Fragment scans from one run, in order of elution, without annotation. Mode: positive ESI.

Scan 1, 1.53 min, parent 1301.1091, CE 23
Product m/z: 776.454 778.450 780.445 782.442 784.442 786.437 788.435 954.322 956.320 958.323
Height: 15 71 100 80 46 22 11 17 24 13

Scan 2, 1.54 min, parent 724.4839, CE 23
Product m/z: 80.948 254.824 256.821 258.818 372.738 374.735 376.733 430.697 432.692 490.650
Height: 26 50 100 40 78 70 21 35 57 43

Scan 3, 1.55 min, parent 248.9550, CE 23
Product m/z: 79.008 91.895 92.930 103.928 104.035 107.144 142.111 234.939 248.955
Height: 1 1 2 1 2 1 1 2 100

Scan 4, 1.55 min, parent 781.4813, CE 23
Product m/z: 372.738 430.697 432.696 488.656 490.653 546.614 548.611 550.606 606.571 608.565
Height: 39 77 100 36 73 42 74 31 33 39

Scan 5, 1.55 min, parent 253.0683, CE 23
Product m/z: 196.980 202.089 234.161 243.143 246.296 253.068
Height: 5 8 4 4 4 100

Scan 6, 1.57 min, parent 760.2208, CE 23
Product m/z: 202.089 281.052 299.062 300.063 355.070 359.029 417.034 429.089 431.088 505.104
Height: 29 32 100 34 40 28 29 46 61 66

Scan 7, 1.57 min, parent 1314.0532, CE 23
Product m/z: 780.446 782.441 784.439 786.436 788.434 790.431 798.416 960.308 962.310 964.305
Height: 18 40 87 100 56 13 6 7 16 9

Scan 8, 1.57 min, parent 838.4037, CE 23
Product m/z: 254.824 430.698 432.695 488.656 490.653 546.615 606.571 664.525 780.447 782.442
Height: 69 69 64 60 100 95 70 62 85 66

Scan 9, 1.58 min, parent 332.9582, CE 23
Product m/z: 201.071 253.131 276.986 291.003 318.942 332.958
Height: 1 2 2 4 9 100

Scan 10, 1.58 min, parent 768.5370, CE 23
Product m/z: 85.966 199.984 202.066 214.074 245.752
Height: 62 55 100 52 52

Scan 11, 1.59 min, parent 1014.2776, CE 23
Product m/z: 430.697 546.613 548.611 606.571 662.530 664.530 666.522 722.484 780.443 782.443
Height: 39 66 74 57 44 100 60 31 52 50

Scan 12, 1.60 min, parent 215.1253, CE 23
Product m/z: 121.028 132.013 171.014 183.014 185.029 187.009 197.029 201.025 203.021 215.125
Height: 1 1 1 2 1 1 1 20 8 100

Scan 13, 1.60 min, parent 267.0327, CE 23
Product m/z: 89.062 106.060 139.009 189.184 267.032
Height: 34 41 38 39 100

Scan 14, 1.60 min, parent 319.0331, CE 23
Product m/z: 213.091 225.091 275.007 276.986 287.006 294.996 304.927 305.018 305.038 319.033
Height: 7 9 16 47 6 7 32 100 8 23

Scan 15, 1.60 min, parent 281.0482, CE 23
Product m/z: 248.956 281.049
Height: 12 100

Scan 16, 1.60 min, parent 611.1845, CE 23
Product m/z: 106.110 179.121 256.820 258.817 299.062 300.063 355.070 356.070 372.736 611.184
Height: 8 8 13 20 11 9 64 100 9 16

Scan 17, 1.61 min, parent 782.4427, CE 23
Product m/z: 256.821 372.738 430.696 432.694 488.655 490.652 546.614 548.610 550.607 608.566
Height: 28 30 77 100 48 75 28 79 45 28

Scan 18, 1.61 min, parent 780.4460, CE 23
Product m/z: 254.824 372.738 428.699 430.696 432.693 488.655 490.651 546.613 548.610 606.569
Height: 23 29 34 100 43 66 50 55 58 32

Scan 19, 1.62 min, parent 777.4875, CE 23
Product m/z: 95.115 112.882 256.821 428.700 430.698 488.654 546.614 643.335
Height: 31 32 32 47 100 87 60 31

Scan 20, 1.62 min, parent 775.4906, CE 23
Product m/z: 114.028 165.812 202.066 379.757 428.700 481.131 486.659 541.695 544.617 668.445
Height: 44 42 54 46 74 48 49 55 100 47

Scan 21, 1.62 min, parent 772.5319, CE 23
Product m/z: 143.038 281.052 514.447 550.801 760.568
Height: 81 100 87 86 79

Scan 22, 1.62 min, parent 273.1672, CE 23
Product m/z: 57.040 95.899 254.997 258.991 260.991 261.992 273.167
Height: 1 1 1 1 8 1 100

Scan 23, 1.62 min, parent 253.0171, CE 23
Product m/z: 74.029 172.950 196.979
Height: 50 47 100

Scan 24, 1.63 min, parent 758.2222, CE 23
Product m/z: 149.045 221.085 239.095 281.052 299.062 355.070 359.028 415.037 429.089 503.107
Height: 12 23 20 35 100 39 40 38 65 62

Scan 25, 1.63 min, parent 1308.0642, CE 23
Product m/z: 664.531 666.526 778.449 780.445 782.442 784.439 786.435 956.318 958.317 960.316
Height: 5 4 15 61 100 63 13 9 15 6

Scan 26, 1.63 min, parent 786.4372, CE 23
Product m/z: 256.820 374.735 376.731 432.693 434.690 436.687 490.652 550.608 552.605 610.562
Height: 30 35 28 88 100 40 37 60 67 35

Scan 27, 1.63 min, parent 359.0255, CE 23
Product m/z: 198.052 316.998 359.026
Height: 4 6 100

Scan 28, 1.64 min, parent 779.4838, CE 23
Product m/z: 256.822 372.738 428.698 430.697 432.695 488.655 490.652 546.614 548.610 606.568
Height: 36 35 36 78 55 100 67 50 56 30

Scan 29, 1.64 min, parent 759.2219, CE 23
Product m/z: 281.051 299.062 300.062 355.070 359.029 415.037 429.088 430.091 503.108 504.108
Height: 26 100 58 31 33 35 42 50 28 51

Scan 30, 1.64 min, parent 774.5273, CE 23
Product m/z: 86.571 109.670 119.456 224.300 234.092 319.721 501.191
Height: 100 76 74 87 77 78 86

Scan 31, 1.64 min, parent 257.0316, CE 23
Product m/z: 80.948 82.945 138.906 140.904 198.862 213.006 229.000 243.016 244.997 257.031
Height: 21 4 4 3 3 3 8 58 3 100

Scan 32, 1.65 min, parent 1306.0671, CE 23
Product m/z: 664.530 776.452 778.449 780.352 780.445 782.441 784.439 954.321 956.315 958.319
Height: 5 5 41 5 100 99 35 13 18 8

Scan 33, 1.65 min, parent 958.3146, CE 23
Product m/z: 490.653 546.614 548.612 550.608 606.570 664.527 666.523 668.522 782.442 784.437
Height: 44 43 100 51 53 71 87 42 48 57

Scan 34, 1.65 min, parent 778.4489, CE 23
Product m/z: 254.823 370.741 372.739 428.700 430.697 486.658 488.655 544.617 546.614 604.572
Height: 33 34 26 81 82 52 70 44 100 45

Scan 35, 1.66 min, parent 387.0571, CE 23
Product m/z: 81.971 88.076 98.919 123.117 170.154 262.725 387.057
Height: 2 7 2 5 7 2 100

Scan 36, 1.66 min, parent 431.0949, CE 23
Product m/z: 80.948 196.865 198.862 236.921 254.823 256.821 273.093 274.099 361.028 431.095
Height: 5 4 3 1 2 3 1 12 3 100

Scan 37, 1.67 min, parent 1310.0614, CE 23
Product m/z: 778.450 780.444 782.441 784.439 786.436 788.433 958.319 960.315 962.311 1018.274
Height: 9 35 77 100 40 7 17 14 6 6

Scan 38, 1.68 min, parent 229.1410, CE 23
Product m/z: 109.101 135.044 187.009 197.030 199.026 201.025 214.984 215.040 217.036 229.141
Height: 1 2 1 2 1 1 5 8 6 100

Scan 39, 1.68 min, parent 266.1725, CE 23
Product m/z: 100.112 266.173
Height: 1 100

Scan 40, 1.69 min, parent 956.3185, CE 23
Product m/z: 488.656 546.613 548.610 606.571 662.532 664.528 666.528 722.489 780.445 782.444
Height: 41 54 98 67 32 100 55 31 41 40

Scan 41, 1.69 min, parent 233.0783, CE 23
Product m/z: 202.089 203.021 215.070 219.015 233.078
Height: 3 2 2 12 100

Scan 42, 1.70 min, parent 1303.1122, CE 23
Product m/z: 778.448 780.445 782.441 784.438 786.438 788.437 956.321 958.315 960.315 1167.573
Height: 46 85 100 57 25 9 14 22 8 7

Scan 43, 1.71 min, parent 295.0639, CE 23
Product m/z: 51.901 54.021 65.037 101.931 130.064 229.001 242.752 262.970 289.111 295.064
Height: 9 9 8 9 9 8 8 15 10 100

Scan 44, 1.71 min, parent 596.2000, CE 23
Product m/z: 145.114 145.166 188.963 193.803 229.213 332.139 353.739 460.530 596.200
Height: 1 1 1 1 1 1 1 1 100

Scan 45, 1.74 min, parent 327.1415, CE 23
Product m/z: 271.079 327.141
Height: 1 100

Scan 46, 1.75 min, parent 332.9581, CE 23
Product m/z: 88.897 253.131 273.109 276.986 291.002 294.996 302.947 309.012 318.942 332.958
Height: 1 3 2 12 24 1 1 4 7 100

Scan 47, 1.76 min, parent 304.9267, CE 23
Product m/z: 260.991 262.970 272.991 275.007 276.986 291.002 304.927
Height: 11 3 4 5 8 100 28

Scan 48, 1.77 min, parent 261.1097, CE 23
Product m/z: 109.133 228.957 242.972 246.976 261.110
Height: 1 1 1 5 100

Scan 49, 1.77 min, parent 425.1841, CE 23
Product m/z: 378.910 379.000 392.925 393.016 396.919 400.915 406.941 410.935 411.026 411.934
Height: 5 4 7 12 10 4 4 100 5 16

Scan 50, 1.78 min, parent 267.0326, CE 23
Product m/z: 51.023 62.982 216.119 249.149 267.033
Height: 63 84 50 52 100

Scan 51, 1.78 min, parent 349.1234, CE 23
Product m/z: 62.982 104.992 110.121 189.050 233.039 234.059 289.102 292.999 307.015 349.123
Height: 13 2 2 49 11 2 42 4 4 100

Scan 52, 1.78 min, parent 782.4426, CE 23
Product m/z: 256.821 372.738 430.696 432.694 488.655 490.652 546.614 548.610 550.607 606.570
Height: 32 32 70 100 43 76 26 79 45 29

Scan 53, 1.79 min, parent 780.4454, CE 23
Product m/z: 256.820 372.738 428.700 430.697 432.693 488.655 490.652 546.613 548.611 606.570
Height: 18 26 37 100 44 61 42 54 51 27

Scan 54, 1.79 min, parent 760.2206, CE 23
Product m/z: 239.096 281.052 299.062 300.063 301.059 355.070 417.036 429.089 431.084 505.106
Height: 34 32 100 29 28 30 41 41 65 52

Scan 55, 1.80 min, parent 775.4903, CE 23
Product m/z: 94.884 118.116 150.812 169.087 230.860 350.206 679.221 687.727
Height: 80 99 100 85 87 86 100 85

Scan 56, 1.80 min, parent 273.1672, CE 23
Product m/z: 72.891 138.830 162.022 240.981 259.012 260.991 273.167
Height: 1 1 1 1 1 11 100

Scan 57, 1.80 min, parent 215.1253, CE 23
Product m/z: 171.014 183.014 185.011 185.029 197.030 199.009 201.024 203.021 203.083 215.125
Height: 3 9 2 2 2 2 54 24 4 100

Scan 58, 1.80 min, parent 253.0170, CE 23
Product m/z: 70.900 72.039 78.101 193.124 221.117
Height: 80 79 73 80 100

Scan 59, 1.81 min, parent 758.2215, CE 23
Product m/z: 221.084 239.095 281.051 295.103 299.062 355.069 359.028 415.036 429.089 503.107
Height: 15 16 34 8 100 42 34 40 62 52

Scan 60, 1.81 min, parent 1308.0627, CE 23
Product m/z: 666.525 778.449 780.445 782.441 784.439 786.439 954.319 956.317 958.316 960.311
Height: 4 14 63 100 70 13 6 11 17 5

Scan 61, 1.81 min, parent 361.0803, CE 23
Product m/z: 89.106 125.926 240.918 250.066 262.970 271.187 276.986 294.997 318.943
Height: 7 7 7 11 9 7 100 18 19

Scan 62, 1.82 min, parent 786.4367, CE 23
Product m/z: 258.819 374.735 376.732 432.694 434.691 436.687 490.652 550.608 552.604 610.562
Height: 27 44 31 93 100 45 32 59 70 33

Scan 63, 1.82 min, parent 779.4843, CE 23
Product m/z: 256.821 372.738 430.696 432.694 488.656 490.653 546.615 548.612 567.142 639.075
Height: 34 45 100 50 75 37 67 60 25 24

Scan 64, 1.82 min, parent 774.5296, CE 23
Product m/z: 95.858 435.003 465.482 518.720 674.418
Height: 92 79 82 92 100

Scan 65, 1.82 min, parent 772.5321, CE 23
Product m/z: 80.948 80.965 102.862 236.259 239.095 287.065 369.123 518.778 669.442 758.815
Height: 81 66 74 70 72 70 90 77 71 100

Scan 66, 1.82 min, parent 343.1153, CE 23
Product m/z: 63.013 343.114
Height: 47 100

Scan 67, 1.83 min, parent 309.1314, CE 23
Product m/z: 128.053 136.076 174.058 177.102 235.058 263.121 290.910 292.100 309.128
Height: 2 1 20 3 1 4 1 1 100

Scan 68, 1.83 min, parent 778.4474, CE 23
Product m/z: 254.823 370.740 372.739 428.700 430.697 486.658 488.655 544.619 546.614 604.570
Height: 38 36 22 85 100 38 73 35 79 35

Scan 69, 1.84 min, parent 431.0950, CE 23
Product m/z: 80.948 196.866 198.862 221.746 254.823 256.821 274.099 343.015 361.026 431.095
Height: 5 2 1 1 2 3 11 2 2 100

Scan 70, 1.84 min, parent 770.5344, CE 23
Product m/z: 350.014 464.030 495.021 544.536
Height: 84 98 87 100

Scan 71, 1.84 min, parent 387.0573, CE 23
Product m/z: 81.964 88.076 105.070 146.837 157.013 161.954 170.154 254.143 387.057
Height: 2 7 10 3 5 2 5 3 100

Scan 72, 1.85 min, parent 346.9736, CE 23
Product m/z: 253.131 262.970 272.991 276.985 291.002 305.018 309.012 323.026 332.957 346.973
Height: 2 4 2 2 35 38 4 3 10 100

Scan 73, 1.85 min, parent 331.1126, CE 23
Product m/z: 62.982 213.049 231.060 253.131 257.040 299.110 305.135 313.126 316.998 331.112
Height: 25 1 1 29 1 1 1 2 2 100

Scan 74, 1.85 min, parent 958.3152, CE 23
Product m/z: 432.695 490.653 548.610 550.608 606.569 608.568 664.530 666.525 668.520 782.442
Height: 52 27 67 55 36 27 29 100 34 34

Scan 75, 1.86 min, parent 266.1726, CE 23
Product m/z: 266.140 266.173
Height: 3 100

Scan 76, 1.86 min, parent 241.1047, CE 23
Product m/z: 73.930 78.967 89.918 126.046 151.037 166.060 209.116 227.022 228.004 241.105
Height: 5 5 5 5 7 33 9 7 5 100

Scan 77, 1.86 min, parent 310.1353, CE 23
Product m/z: 74.979 74.999 79.020 136.076 174.058 175.062 178.105 236.197 264.125 310.133
Height: 1 1 1 1 7 6 1 1 4 100

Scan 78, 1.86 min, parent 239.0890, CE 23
Product m/z: 108.099 113.023 124.106 141.018 159.029 164.118 179.104 207.100 225.043 239.089
Height: 2 3 2 4 5 2 2 5 4 100

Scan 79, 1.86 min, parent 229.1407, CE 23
Product m/z: 97.113 135.044 155.107 197.029 203.022 214.984 215.040 217.036 229.141
Height: 2 1 1 2 1 7 17 10 100

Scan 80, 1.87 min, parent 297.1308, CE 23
Product m/z: 53.962 62.982 79.073 178.107 196.980 251.126 253.141 271.053 290.223 297.131
Height: 4 5 3 4 30 5 55 6 4 100

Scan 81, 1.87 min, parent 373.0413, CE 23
Product m/z: 51.041 55.045 80.948 155.046 196.866 256.822 293.136 315.043 317.045 373.041
Height: 5 4 11 5 6 8 5 4 10 100

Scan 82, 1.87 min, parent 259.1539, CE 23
Product m/z: 80.948 82.945 203.071 203.106 215.040 227.040 244.961 245.050 246.976 259.152
Height: 17 21 10 14 19 23 11 84 81 100

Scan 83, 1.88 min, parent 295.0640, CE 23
Product m/z: 230.250 260.875 262.971 295.064
Height: 8 9 14 100

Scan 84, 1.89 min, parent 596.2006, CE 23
Product m/z: 75.033 130.959 148.177 437.696 471.557 475.284 596.200
Height: 1 1 1 1 1 1 100

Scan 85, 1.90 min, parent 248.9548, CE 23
Product m/z: 90.935 115.121 163.113 172.965 181.086 211.131 230.944 231.174 234.939 248.955
Height: 2 2 2 2 2 3 3 2 2 100

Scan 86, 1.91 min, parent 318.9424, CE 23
Product m/z: 275.007 276.986 287.007 291.002 304.928 305.017 318.942
Height: 16 8 5 6 4 100 56

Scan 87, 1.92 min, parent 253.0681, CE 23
Product m/z: 107.116 123.035 155.821 196.979 219.122 221.116 253.068
Height: 6 8 7 8 7 8 100

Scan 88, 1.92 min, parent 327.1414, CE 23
Product m/z: 271.079 327.141
Height: 2 100

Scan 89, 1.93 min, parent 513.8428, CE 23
Product m/z: 72.053 72.961 139.178 266.286 276.966 411.169 424.951 425.950 448.004
Height: 34 39 39 39 41 39 100 65 43

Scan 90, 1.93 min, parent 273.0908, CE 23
Product m/z: 99.898 124.905 168.203 194.886 220.008 260.991 273.091
Height: 1 1 1 1 1 14 100

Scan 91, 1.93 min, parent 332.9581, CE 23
Product m/z: 62.982 275.007 276.986 291.002 294.997 303.037 305.017 309.012 318.942 332.958
Height: 2 1 14 23 2 1 5 4 9 100

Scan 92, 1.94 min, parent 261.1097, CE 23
Product m/z: 73.924 77.005 193.113 243.174 246.976 246.990 261.110
Height: 1 1 1 1 4 1 100

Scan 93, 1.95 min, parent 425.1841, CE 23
Product m/z: 59.049 80.948 378.909 392.927 393.015 396.921 410.935 410.968 411.029 411.936
Height: 11 10 7 11 19 10 100 9 5 26

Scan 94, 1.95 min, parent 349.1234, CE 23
Product m/z: 62.982 158.966 189.050 233.039 289.102 292.999 307.016 331.113 334.957 349.123
Height: 7 3 35 10 26 2 4 2 2 100

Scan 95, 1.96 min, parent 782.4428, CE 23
Product m/z: 256.821 372.737 430.697 432.694 434.691 488.655 490.654 546.614 548.610 550.608
Height: 34 26 72 100 32 41 57 25 71 34

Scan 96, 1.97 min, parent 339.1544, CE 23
Product m/z: 62.982 66.081 87.869 121.074 163.841 305.378 306.925 320.942 339.155
Height: 27 2 3 2 2 3 4 4 100

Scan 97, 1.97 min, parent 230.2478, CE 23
Product m/z: 115.939 168.999 183.014 187.009 199.009 201.025 213.024 217.019 230.248
Height: 2 2 2 5 9 10 8 69 100

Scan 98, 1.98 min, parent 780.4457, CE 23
Product m/z: 254.824 372.739 428.701 430.696 432.694 488.655 490.652 546.614 548.611 604.569
Height: 21 26 27 100 37 41 31 37 44 20

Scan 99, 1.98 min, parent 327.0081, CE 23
Product m/z: 271.079
Height: 100

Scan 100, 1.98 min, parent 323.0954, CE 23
Product m/z: 80.948 83.049 129.032 233.092 276.988 290.911 304.927 308.921 323.094
Height: 11 9 8 10 11 40 97 21 100

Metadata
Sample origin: Homo sapiens
Instrument: Thermo Orbitrap Exploris 240
Study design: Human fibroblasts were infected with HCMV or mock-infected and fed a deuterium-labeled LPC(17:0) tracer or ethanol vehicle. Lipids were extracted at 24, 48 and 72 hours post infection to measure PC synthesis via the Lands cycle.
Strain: HFF-hTERT fibroblasts
Treatment: HCMV infection (TB40/E-GFP)
Material: cultured fibroblast cells
Time: 72 hours post infection
Dataset: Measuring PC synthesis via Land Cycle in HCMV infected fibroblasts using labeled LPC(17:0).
